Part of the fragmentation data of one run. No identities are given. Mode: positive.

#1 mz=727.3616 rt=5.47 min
91.056: 68%
95.046: 42%
117.069: 100%
129.080: 49%
134.086: 53%
141.067: 42%
145.106: 42%
147.121: 47%
151.054: 47%
156.091: 42%
157.100: 42%
160.989: 45%
170.104: 42%
171.119: 74%
173.133: 45%
189.124: 51%
196.138: 43%
197.127: 72%
225.162: 68%
226.159: 47%
233.074: 45%
286.186: 85%
289.189: 49%
313.205: 51%
389.198: 60%
416.077: 47%
416.159: 43%
417.198: 53%
427.203: 43%
434.069: 66%
465.021: 47%
498.236: 43%
637.655: 45%
646.313: 43%
646.351: 51%
724.454: 66%

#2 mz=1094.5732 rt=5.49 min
105.072: 41%
132.088: 38%
133.064: 38%
135.117: 48%
141.067: 60%
143.085: 63%
145.133: 38%
147.082: 65%
165.069: 57%
169.097: 41%
193.102: 40%
219.115: 76%
223.152: 40%
233.134: 38%
237.131: 73%
244.123: 38%
245.166: 49%
246.139: 41%
257.151: 40%
281.149: 62%
341.158: 38%
357.217: 51%
417.235: 54%
477.261: 46%
619.285: 41%
679.309: 87%
739.329: 65%
799.344: 100%
859.378: 90%
919.390: 68%
957.428: 60%
958.405: 43%
979.400: 41%
1017.451: 94%
1018.447: 48%
1055.459: 41%

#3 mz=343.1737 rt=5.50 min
105.033: 41%
111.116: 7%
115.074: 6%
126.981: 6%
135.083: 6%
155.106: 7%
157.125: 8%
159.108: 6%
161.141: 6%
162.061: 6%
163.074: 100%
164.077: 10%
164.115: 6%
179.112: 7%
187.092: 7%
208.100: 7%
219.210: 6%
240.240: 7%
269.218: 6%
278.228: 6%
289.209: 6%
291.204: 6%
305.110: 6%
307.158: 6%
307.222: 10%
309.246: 6%
327.259: 7%
341.127: 15%
341.262: 16%

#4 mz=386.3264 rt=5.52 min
104.063: 4%
109.101: 5%
113.069: 25%
115.086: 9%
116.070: 4%
123.114: 4%
133.096: 4%
159.078: 88%
159.120: 4%
160.079: 9%
174.134: 4%
189.124: 4%
190.955: 4%
205.162: 4%
211.205: 23%
212.206: 4%
215.129: 4%
227.063: 4%
246.113: 4%
305.112: 7%
323.125: 8%
325.130: 4%
325.283: 6%
330.161: 4%
341.131: 22%
343.303: 4%
351.279: 7%
359.144: 8%
362.993: 4%
366.182: 4%
369.202: 4%
369.274: 100%
370.278: 25%
371.278: 8%
384.209: 4%
384.314: 4%

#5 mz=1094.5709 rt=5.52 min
131.088: 51%
141.069: 80%
145.104: 37%
169.106: 41%
179.087: 33%
193.103: 38%
195.118: 34%
197.094: 41%
199.115: 47%
213.133: 33%
218.105: 30%
226.129: 31%
237.125: 31%
248.157: 45%
249.110: 45%
257.132: 67%
261.108: 44%
273.164: 49%
279.175: 51%
283.147: 39%
285.158: 32%
357.221: 61%
375.220: 36%
417.239: 74%
477.265: 40%
555.284: 36%
597.292: 30%
679.310: 47%
739.335: 41%
799.355: 60%
919.398: 100%
957.433: 57%
979.402: 53%
1017.431: 37%
1018.432: 59%
1039.427: 33%

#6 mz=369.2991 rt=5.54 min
99.076: 8%
101.070: 15%
102.059: 8%
121.100: 14%
122.080: 8%
129.066: 39%
130.050: 79%
131.055: 14%
134.824: 11%
136.122: 9%
139.110: 7%
143.064: 8%
147.076: 100%
149.081: 8%
149.132: 7%
159.084: 9%
187.035: 8%
193.123: 8%
205.195: 40%
206.199: 7%
211.134: 7%
214.135: 7%
223.203: 17%
232.128: 8%
240.108: 9%
240.233: 20%
241.190: 8%
245.069: 7%
247.128: 9%
268.258: 7%
277.207: 7%
281.204: 8%
320.169: 8%
351.266: 14%
352.251: 9%
367.136: 34%

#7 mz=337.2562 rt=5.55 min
77.905: 33%
79.885: 40%
97.965: 33%
98.105: 46%
105.076: 47%
156.147: 35%
160.990: 35%
165.090: 33%
173.031: 35%
175.059: 35%
193.118: 40%
195.101: 89%
205.159: 37%
218.005: 40%
237.144: 33%
243.089: 30%
243.186: 35%
248.113: 35%
253.080: 35%
258.931: 33%
275.136: 33%
279.194: 37%
282.244: 30%
292.196: 37%
292.227: 37%
293.101: 33%
295.085: 39%
305.077: 39%
317.212: 49%
320.214: 42%
326.666: 37%
335.219: 100%

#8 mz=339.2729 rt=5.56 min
163.078: 5%
337.104: 100%
337.235: 15%
337.278: 3%

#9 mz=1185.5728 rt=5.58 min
105.072: 35%
107.084: 66%
141.073: 36%
169.099: 43%
179.083: 39%
181.103: 36%
183.115: 62%
191.092: 36%
197.134: 50%
201.121: 42%
233.028: 35%
249.104: 35%
269.132: 50%
285.165: 54%
295.212: 38%
359.201: 57%
371.229: 38%
503.274: 59%
525.262: 41%
571.208: 36%
624.314: 35%
707.323: 35%
765.341: 50%
825.365: 77%
833.415: 36%
885.394: 97%
886.395: 65%
945.409: 55%
945.551: 39%
1005.427: 68%
1006.437: 35%
1065.452: 66%
1066.437: 41%
1067.401: 45%
1181.560: 54%
1182.531: 100%

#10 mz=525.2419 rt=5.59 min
105.074: 49%
107.085: 93%
108.089: 54%
109.101: 71%
123.081: 46%
155.081: 56%
159.115: 56%
164.087: 85%
169.094: 56%
179.107: 51%
183.111: 59%
195.121: 49%
202.165: 51%
222.090: 59%
227.170: 61%
231.135: 56%
234.089: 49%
261.114: 95%
276.004: 49%
281.221: 56%
337.236: 49%
338.109: 100%
357.144: 49%
359.176: 63%
360.221: 49%
373.239: 49%
374.050: 49%
409.143: 61%
451.325: 51%
456.289: 51%
481.479: 63%
483.125: 54%
487.334: 56%
505.349: 51%
506.352: 93%
522.312: 73%

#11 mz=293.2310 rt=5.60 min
93.072: 14%
95.049: 14%
95.085: 14%
96.051: 10%
99.077: 9%
107.052: 9%
111.084: 14%
119.087: 10%
121.100: 12%
125.064: 9%
125.095: 12%
127.071: 10%
131.085: 12%
135.083: 9%
141.091: 13%
147.075: 9%
149.097: 12%
151.112: 100%
152.113: 22%
153.089: 9%
163.143: 9%
165.127: 14%
177.086: 14%
177.127: 14%
197.086: 9%
203.040: 9%
208.149: 10%
223.136: 30%
224.160: 9%
229.196: 13%
247.207: 18%
258.195: 9%
259.202: 18%
275.199: 46%
276.207: 18%
277.223: 17%

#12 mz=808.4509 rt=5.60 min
105.075: 11%
117.069: 23%
119.085: 11%
121.100: 15%
129.068: 18%
141.070: 22%
143.086: 12%
147.118: 11%
154.079: 11%
167.088: 16%
181.101: 18%
197.132: 14%
209.134: 15%
210.137: 10%
245.127: 10%
251.177: 33%
252.187: 13%
311.196: 14%
319.184: 13%
343.104: 10%
371.220: 19%
431.245: 20%
432.263: 14%
433.243: 13%
491.263: 12%
492.278: 11%
551.282: 13%
563.294: 11%
569.308: 13%
671.322: 14%
672.325: 15%
723.886: 11%
731.245: 16%
731.349: 100%
732.350: 55%
733.348: 17%

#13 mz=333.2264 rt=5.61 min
105.033: 20%
107.046: 3%
120.097: 3%
123.114: 3%
149.060: 100%
150.062: 13%
151.064: 4%
167.081: 5%
185.895: 3%
278.221: 3%
279.229: 6%
293.067: 3%
294.205: 3%
296.234: 3%
297.244: 3%
297.272: 4%
313.210: 3%
315.195: 5%
316.195: 3%
331.185: 6%

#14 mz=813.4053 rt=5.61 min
101.950: 53%
105.068: 51%
106.073: 51%
131.086: 94%
139.110: 51%
141.063: 59%
155.087: 57%
158.069: 53%
163.111: 49%
167.084: 82%
173.136: 53%
184.122: 71%
185.131: 78%
195.117: 63%
210.136: 94%
219.101: 51%
229.141: 51%
241.153: 55%
251.179: 82%
311.200: 84%
353.217: 57%
372.230: 67%
383.107: 55%
393.192: 59%
431.926: 53%
453.227: 100%
513.253: 88%
515.799: 51%
598.280: 53%
631.554: 51%
635.768: 55%
732.351: 63%
733.362: 67%
776.443: 51%
809.391: 53%
811.431: 65%

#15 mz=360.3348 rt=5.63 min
104.071: 10%
105.034: 23%
105.072: 4%
122.081: 7%
133.103: 5%
159.113: 4%
163.076: 100%
164.079: 10%
177.053: 3%
187.073: 3%
316.126: 3%
318.048: 5%
342.297: 5%
343.299: 4%

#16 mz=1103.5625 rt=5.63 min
103.052: 26%
128.054: 28%
129.073: 29%
161.089: 27%
173.076: 29%
182.105: 28%
185.120: 29%
191.186: 26%
209.126: 28%
217.109: 26%
233.074: 26%
244.120: 27%
245.131: 27%
255.156: 30%
257.128: 29%
259.135: 34%
263.165: 28%
266.108: 27%
277.158: 29%
300.179: 27%
385.293: 27%
504.166: 28%
565.586: 30%
585.135: 27%
596.191: 27%
785.796: 29%
793.383: 40%
794.772: 30%
799.342: 37%
1044.485: 41%
1098.527: 57%
1099.460: 100%
1099.542: 34%
1099.909: 28%
1100.454: 79%
1101.454: 62%

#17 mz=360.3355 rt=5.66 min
95.084: 5%
104.069: 15%
105.033: 36%
106.031: 5%
122.084: 5%
123.908: 5%
149.059: 7%
149.129: 5%
163.076: 100%
164.077: 10%
178.062: 5%
201.067: 5%
204.104: 5%
209.131: 6%
209.943: 5%
215.088: 4%
313.047: 6%
315.223: 5%
321.205: 4%
325.169: 4%
335.198: 5%
335.246: 5%
337.952: 7%
345.214: 5%

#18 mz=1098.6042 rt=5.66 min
107.046: 43%
107.093: 43%
119.088: 39%
129.073: 43%
134.040: 43%
145.112: 43%
155.068: 98%
159.115: 46%
165.068: 41%
173.097: 43%
197.137: 39%
217.108: 100%
220.126: 77%
221.128: 39%
223.148: 39%
299.164: 75%
343.203: 39%
365.142: 39%
441.211: 39%
449.085: 41%
478.230: 50%
481.221: 39%
486.031: 41%
499.275: 50%
519.033: 41%
520.089: 48%
561.597: 41%
620.277: 54%
679.279: 48%
726.934: 41%
739.320: 64%
799.344: 45%
800.383: 64%
860.377: 59%
1018.443: 61%
1094.484: 57%

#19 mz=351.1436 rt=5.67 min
95.084: 29%
105.029: 27%
139.162: 29%
152.116: 27%
173.138: 40%
197.047: 29%
227.057: 30%
249.151: 31%
251.154: 40%
267.017: 34%
269.140: 31%
301.167: 34%
302.212: 27%
304.230: 29%
312.185: 29%
331.258: 53%
342.684: 30%
349.197: 100%

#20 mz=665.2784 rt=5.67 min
165.128: 9%
171.114: 8%
177.093: 9%
213.083: 8%
239.154: 9%
241.067: 8%
245.131: 8%
252.164: 8%
269.172: 9%
277.078: 9%
317.172: 8%
323.186: 8%
325.126: 8%
336.087: 11%
337.105: 28%
338.111: 8%
344.885: 8%
351.119: 100%
352.023: 8%
352.124: 38%
397.154: 9%
404.203: 9%
431.223: 8%
445.267: 9%
469.034: 8%
493.742: 9%
503.144: 8%
509.766: 8%
530.370: 9%
614.704: 9%
616.346: 8%
624.419: 8%
629.338: 9%
645.383: 10%
658.412: 9%
663.396: 15%

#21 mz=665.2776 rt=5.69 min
105.035: 6%
119.082: 5%
125.064: 7%
133.105: 5%
135.087: 5%
229.078: 5%
257.943: 5%
265.210: 5%
297.169: 5%
313.173: 5%
317.127: 5%
335.184: 5%
337.102: 100%
337.229: 5%
338.106: 18%
338.962: 5%
351.120: 78%
351.180: 5%
352.125: 19%
353.134: 8%
353.196: 5%
365.135: 7%
365.193: 5%
443.243: 5%
444.265: 5%
447.212: 6%
449.258: 6%
456.158: 5%
481.178: 6%
522.255: 6%
528.686: 6%
549.660: 6%
610.393: 6%
636.225: 5%
663.331: 5%
663.365: 12%

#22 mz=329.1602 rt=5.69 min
91.055: 9%
105.033: 10%
105.066: 5%
119.050: 30%
120.050: 6%
123.079: 5%
147.118: 5%
148.979: 5%
149.059: 100%
150.062: 10%
163.074: 45%
164.078: 17%
205.065: 5%
210.156: 5%
223.122: 5%
233.150: 5%
233.204: 5%
259.209: 6%
277.211: 5%
293.210: 5%
293.291: 5%
295.230: 8%
301.162: 5%
305.088: 5%

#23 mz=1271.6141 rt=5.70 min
101.059: 40%
119.084: 32%
141.071: 25%
176.110: 27%
191.084: 43%
197.135: 25%
201.070: 26%
272.166: 26%
275.159: 25%
277.158: 35%
285.154: 31%
309.161: 27%
333.172: 29%
469.276: 29%
589.313: 34%
649.337: 33%
650.342: 29%
676.292: 25%
851.415: 28%
911.399: 71%
947.117: 26%
971.428: 45%
972.427: 41%
1031.433: 67%
1032.449: 25%
1091.455: 100%
1099.902: 25%
1151.490: 74%
1152.442: 27%
1152.494: 48%
1153.474: 40%
1211.515: 92%
1212.509: 85%
1213.523: 34%
1250.675: 25%
1267.573: 52%

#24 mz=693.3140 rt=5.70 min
109.102: 5%
134.068: 6%
206.126: 6%
211.074: 6%
239.129: 5%
246.125: 5%
247.123: 6%
259.145: 5%
261.143: 7%
309.161: 7%
334.064: 5%
337.101: 18%
351.121: 40%
352.125: 11%
353.161: 6%
363.133: 6%
365.135: 100%
366.140: 22%
367.137: 10%
376.056: 6%
377.206: 6%
377.287: 6%
381.101: 7%
404.711: 7%
416.163: 7%
444.211: 7%
445.343: 6%
449.098: 6%
497.788: 6%
523.737: 6%
558.322: 6%
584.226: 6%
616.391: 6%
642.978: 6%
682.376: 8%
691.440: 7%

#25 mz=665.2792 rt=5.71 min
109.067: 7%
123.119: 6%
128.994: 11%
139.970: 6%
149.060: 7%
173.086: 7%
197.011: 12%
225.009: 6%
229.192: 7%
239.146: 8%
295.188: 7%
301.134: 7%
305.185: 7%
307.185: 7%
315.189: 7%
321.137: 7%
331.159: 7%
334.158: 6%
336.197: 7%
337.103: 57%
337.200: 7%
337.233: 19%
338.106: 19%
339.099: 7%
341.214: 6%
351.120: 100%
352.123: 46%
352.170: 8%
353.077: 7%
353.132: 7%
377.237: 7%
415.178: 10%
447.191: 8%
547.355: 8%
623.441: 7%
641.472: 7%

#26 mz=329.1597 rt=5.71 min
91.055: 6%
105.035: 27%
106.034: 5%
119.047: 20%
119.089: 6%
120.056: 5%
123.042: 6%
124.083: 5%
133.103: 8%
142.102: 6%
148.943: 6%
149.060: 100%
151.115: 8%
159.110: 6%
163.074: 28%
163.111: 8%
164.074: 10%
173.123: 6%
179.155: 6%
194.125: 5%
197.045: 6%
209.062: 8%
209.157: 5%
225.078: 8%
239.178: 7%
254.217: 6%
257.161: 9%
268.211: 5%
268.266: 5%
275.196: 14%
293.210: 5%
295.186: 4%
309.248: 6%
311.228: 7%
312.031: 5%
312.228: 6%

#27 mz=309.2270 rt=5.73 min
105.002: 3%
105.070: 3%
109.103: 3%
111.042: 4%
117.068: 5%
123.044: 10%
125.061: 3%
142.071: 3%
143.038: 3%
161.100: 3%
186.782: 3%
187.149: 4%
192.911: 3%
193.122: 100%
194.125: 15%
207.135: 3%
211.132: 3%
220.071: 4%
243.180: 3%
249.138: 4%
257.199: 3%
263.197: 3%
267.152: 3%
275.193: 5%
276.192: 3%
291.199: 17%
292.175: 3%
293.213: 3%
295.181: 3%
307.220: 3%

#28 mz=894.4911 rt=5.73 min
105.069: 24%
115.057: 15%
116.057: 14%
117.068: 16%
119.081: 15%
129.070: 36%
131.087: 21%
155.086: 14%
167.087: 21%
179.092: 17%
181.103: 21%
183.124: 14%
193.103: 19%
196.119: 25%
207.111: 21%
208.119: 21%
221.134: 19%
247.151: 19%
249.167: 17%
277.194: 46%
337.219: 36%
397.228: 20%
457.261: 16%
458.273: 16%
459.954: 16%
517.279: 18%
577.301: 26%
578.294: 16%
599.280: 17%
719.333: 15%
720.392: 20%
758.377: 26%
817.386: 100%
818.390: 23%
819.391: 31%
847.376: 16%

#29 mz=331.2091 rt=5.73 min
105.034: 19%
117.073: 3%
149.060: 100%
150.062: 6%
151.065: 3%
164.072: 4%
165.072: 3%
197.109: 3%
209.114: 3%
231.017: 3%
240.240: 4%
277.204: 3%
280.225: 4%
283.078: 4%
295.181: 5%
322.068: 4%

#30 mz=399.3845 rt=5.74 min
95.085: 11%
107.085: 7%
109.100: 12%
116.074: 7%
117.002: 7%
123.117: 7%
151.071: 8%
159.077: 27%
161.058: 8%
163.072: 8%
176.097: 8%
183.145: 7%
188.045: 8%
188.135: 7%
191.106: 7%
205.162: 7%
221.119: 7%
228.134: 9%
234.028: 9%
250.078: 8%
254.103: 10%
259.773: 10%
269.166: 7%
271.079: 9%
296.293: 100%
297.297: 28%
311.192: 10%
323.118: 8%
326.253: 7%
340.076: 9%
351.292: 8%
379.240: 8%
381.210: 9%
383.185: 7%
383.289: 28%
384.299: 14%

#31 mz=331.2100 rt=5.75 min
86.008: 4%
103.060: 3%
105.033: 12%
106.035: 6%
116.845: 3%
125.092: 6%
126.100: 3%
129.062: 3%
138.097: 3%
139.073: 4%
149.060: 100%
150.063: 22%
154.035: 4%
155.976: 4%
187.152: 3%
239.178: 3%
261.152: 4%
262.011: 3%
277.212: 3%
291.160: 3%
293.206: 3%
295.225: 4%
297.207: 4%
311.276: 4%
315.281: 3%
322.164: 5%

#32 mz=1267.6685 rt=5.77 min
105.073: 36%
129.070: 33%
136.076: 32%
148.087: 36%
161.060: 38%
192.086: 32%
195.109: 60%
209.127: 38%
211.155: 40%
220.121: 32%
236.153: 32%
259.159: 34%
303.173: 40%
309.178: 36%
329.204: 38%
347.206: 33%
351.207: 52%
352.190: 33%
355.206: 33%
423.246: 33%
441.215: 34%
529.302: 60%
530.300: 44%
649.335: 38%
763.944: 88%
765.440: 42%
791.357: 44%
851.386: 90%
1031.433: 78%
1032.448: 34%
1033.464: 42%
1091.471: 93%
1151.488: 58%
1152.494: 100%
1211.506: 60%
1213.497: 33%

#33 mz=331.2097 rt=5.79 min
99.082: 4%
105.032: 22%
106.035: 6%
110.104: 4%
125.133: 5%
137.091: 4%
141.130: 4%
145.047: 6%
149.060: 100%
150.062: 15%
151.066: 5%
153.084: 4%
158.006: 4%
202.893: 4%
245.723: 5%
249.226: 4%
260.154: 4%
277.217: 8%
279.134: 4%
279.167: 5%
281.137: 4%
289.153: 8%
291.199: 4%
307.163: 3%
308.134: 5%
308.228: 5%

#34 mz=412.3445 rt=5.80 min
93.066: 8%
110.973: 8%
111.082: 9%
113.070: 9%
121.102: 10%
135.117: 10%
151.149: 8%
158.091: 9%
159.074: 31%
159.113: 13%
160.077: 8%
163.077: 9%
176.102: 8%
177.167: 8%
198.081: 10%
219.209: 15%
229.027: 8%
241.085: 11%
269.228: 11%
275.208: 8%
292.131: 8%
298.930: 10%
351.306: 10%
353.240: 9%
359.780: 10%
370.318: 9%
375.208: 10%
375.270: 9%
391.181: 10%
393.243: 9%
394.184: 9%
394.223: 10%
394.301: 8%
395.291: 100%
396.291: 28%
409.356: 9%

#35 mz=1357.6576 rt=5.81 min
157.100: 17%
170.106: 19%
177.109: 23%
184.115: 17%
195.132: 39%
205.100: 17%
219.122: 17%
220.127: 20%
235.144: 21%
245.131: 17%
257.133: 17%
287.140: 19%
298.205: 17%
377.213: 19%
409.227: 17%
451.190: 17%
473.242: 17%
477.263: 24%
496.283: 34%
555.311: 24%
675.339: 23%
817.366: 20%
1057.466: 30%
1117.478: 24%
1117.523: 20%
1118.492: 25%
1177.497: 45%
1178.503: 51%
1237.530: 53%
1238.520: 66%
1239.514: 21%
1297.538: 65%
1298.558: 100%
1299.540: 51%
1353.611: 22%
1354.638: 21%

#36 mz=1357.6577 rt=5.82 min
96.052: 19%
132.988: 20%
133.066: 19%
192.097: 20%
193.104: 20%
211.110: 23%
241.126: 19%
255.138: 22%
285.166: 19%
303.158: 20%
304.176: 38%
311.184: 20%
322.171: 19%
377.257: 19%
393.214: 19%
531.364: 25%
675.365: 21%
735.399: 19%
817.410: 23%
878.392: 26%
937.430: 23%
939.438: 23%
1057.454: 32%
1118.490: 31%
1177.504: 73%
1178.512: 68%
1225.955: 21%
1237.528: 73%
1238.525: 54%
1239.532: 32%
1297.540: 100%
1298.540: 47%
1299.556: 73%
1352.605: 29%
1353.620: 25%
1354.617: 52%

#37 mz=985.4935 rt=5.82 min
105.070: 65%
106.077: 38%
117.068: 35%
129.070: 100%
133.103: 40%
141.075: 38%
151.159: 37%
158.104: 37%
169.102: 43%
194.114: 40%
195.117: 51%
198.121: 37%
205.094: 48%
210.141: 40%
210.208: 41%
222.135: 38%
223.149: 64%
224.241: 43%
233.135: 40%
235.155: 38%
258.119: 40%
267.173: 54%
363.226: 52%
366.193: 40%
385.891: 43%
394.231: 46%
423.251: 51%
424.247: 37%
505.259: 38%
559.305: 37%
625.293: 49%
650.868: 40%
663.325: 56%
686.705: 37%
865.373: 59%
951.308: 40%

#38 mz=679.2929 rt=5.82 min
119.086: 4%
156.095: 5%
163.073: 4%
167.112: 5%
181.044: 5%
207.120: 5%
215.024: 6%
223.131: 5%
261.111: 5%
312.228: 5%
318.176: 5%
319.214: 6%
320.130: 4%
323.182: 4%
337.106: 50%
338.105: 23%
339.103: 5%
351.210: 4%
363.087: 5%
365.135: 100%
366.138: 17%
367.137: 8%
367.206: 5%
367.237: 6%
398.701: 5%
417.186: 5%
448.201: 4%
467.258: 5%
487.769: 5%
496.312: 4%
501.179: 4%
523.296: 5%
524.252: 4%
549.781: 4%
647.772: 6%
677.475: 6%

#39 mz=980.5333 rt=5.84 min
107.086: 33%
109.105: 25%
133.103: 31%
143.084: 40%
147.121: 27%
167.088: 37%
183.116: 41%
193.104: 47%
197.133: 41%
207.115: 39%
209.133: 34%
213.130: 27%
215.146: 38%
219.113: 37%
221.124: 27%
232.131: 25%
233.130: 27%
247.150: 25%
253.121: 27%
285.179: 41%
293.149: 25%
295.171: 26%
363.230: 33%
423.238: 29%
437.502: 27%
461.200: 25%
462.187: 27%
515.777: 29%
544.294: 33%
565.285: 32%
625.306: 35%
626.292: 29%
783.382: 40%
903.426: 100%
904.435: 51%
905.453: 35%

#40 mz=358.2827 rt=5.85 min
105.034: 44%
119.089: 14%
130.053: 6%
148.061: 13%
151.115: 5%
162.915: 6%
163.075: 100%
164.081: 5%
173.134: 5%
175.141: 6%
181.090: 7%
195.132: 6%
201.163: 5%
223.125: 5%
228.149: 5%
241.070: 6%
253.011: 6%
261.104: 5%
261.227: 6%
273.183: 5%
273.848: 5%
288.132: 7%
295.256: 5%
299.192: 6%
315.179: 5%
323.236: 6%
335.162: 6%

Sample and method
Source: Homo sapiens
Instrument: maXis
Preparation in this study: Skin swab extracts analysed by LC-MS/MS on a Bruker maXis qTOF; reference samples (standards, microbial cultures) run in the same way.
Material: skin swab
Dataset: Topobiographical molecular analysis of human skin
